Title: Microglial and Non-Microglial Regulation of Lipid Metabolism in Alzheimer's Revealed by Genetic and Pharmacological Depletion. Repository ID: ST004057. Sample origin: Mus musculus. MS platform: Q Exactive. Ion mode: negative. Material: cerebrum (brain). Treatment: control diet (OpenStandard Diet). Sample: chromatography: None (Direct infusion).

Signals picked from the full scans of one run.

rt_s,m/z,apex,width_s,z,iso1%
228,573.327,9.9e3,6,-,-
228,998.867,9.5e3,5,-,-
228,964.864,9.3e3,5,-,-
228,874.605,9.1e3,20,-,-
228,786.391,8.7e3,3,-,-
228,856.506,8.2e3,6,-,-
228,585.451,7.0e3,5,-,-
229,957.921,1.5e4,6,-,-
229,658.948,9.8e3,9,-,-
229,689.386,7.8e3,6,-,-
229,702.963,7.5e3,13,-,-
230,834.619,2.8e4,4,-,-
230,812.539,2.7e4,4,-,-
230,758.531,2.4e4,2,-,-
230,860.589,2.4e4,4,-,-
230,743.438,2.3e4,7,-,-
230,700.525,2.2e4,7,-,-
230,580.269,2.2e4,3,-,-
230,773.993,2.1e4,6,-,-
230,844.605,2.0e4,5,-,-
230,845.643,1.9e4,7,-,-
230,823.578,1.9e4,6,-,-
230,727.507,1.7e4,5,-,-
230,798.535,1.7e4,5,-,-
230,685.515,1.7e4,6,-,-
230,791.935,1.6e4,5,-,-
230,777.561,1.5e4,6,-,-
230,940.826,1.5e4,17,-,-
230,850.550,1.5e4,4,-,-
230,751.502,1.5e4,2,-,-
230,834.563,1.5e4,5,-,-
230,575.465,1.4e4,5,-,-
230,743.540,1.3e4,4,-,-
230,868.560,1.3e4,4,-,-
230,630.958,1.2e4,4,-,-
230,756.589,1.1e4,14,-,-
230,802.512,1.0e4,3,-,-
230,952.947,1.0e4,4,-,-
230,983.916,1.0e4,13,-,-
230,944.802,1.0e4,5,-,-
230,843.591,9.9e3,7,-,-
230,961.935,9.5e3,4,-,-
230,907.530,8.4e3,6,-,-
230,664.346,1.0e4,10,-,-
230,771.530,7.0e3,5,-,-
232,818.951,7.7e3,6,-,-
232,571.346,7.6e3,4,-,-
232,721.519,6.7e3,3,-,-
232,969.943,8.1e3,5,-,-
234,713.492,9.9e3,4,-,-
234,838.538,9.6e3,5,-,-
234,826.513,8.7e3,4,-,-
234,856.507,8.5e3,5,-,-
234,728.903,8.4e3,6,-,-
234,970.840,8.3e3,5,-,-
234,854.669,8.0e3,4,-,-
234,557.331,7.7e3,4,-,-
234,779.576,7.7e3,4,-,-
234,575.955,7.1e3,3,-,-
235,834.560,1.2e4,3,-,-
235,892.615,9.5e3,5,-,-
235,810.436,7.8e3,3,-,-
235,585.450,9.6e3,4,-,-
235,860.542,8.4e3,5,-,-
235,729.541,6.2e3,4,-,-
236,740.382,7.4e3,5,-,-
236,668.444,5.3e3,5,-,-
238,827.941,5.3e3,3,-,-
239,723.454,5.3e3,3,-,-
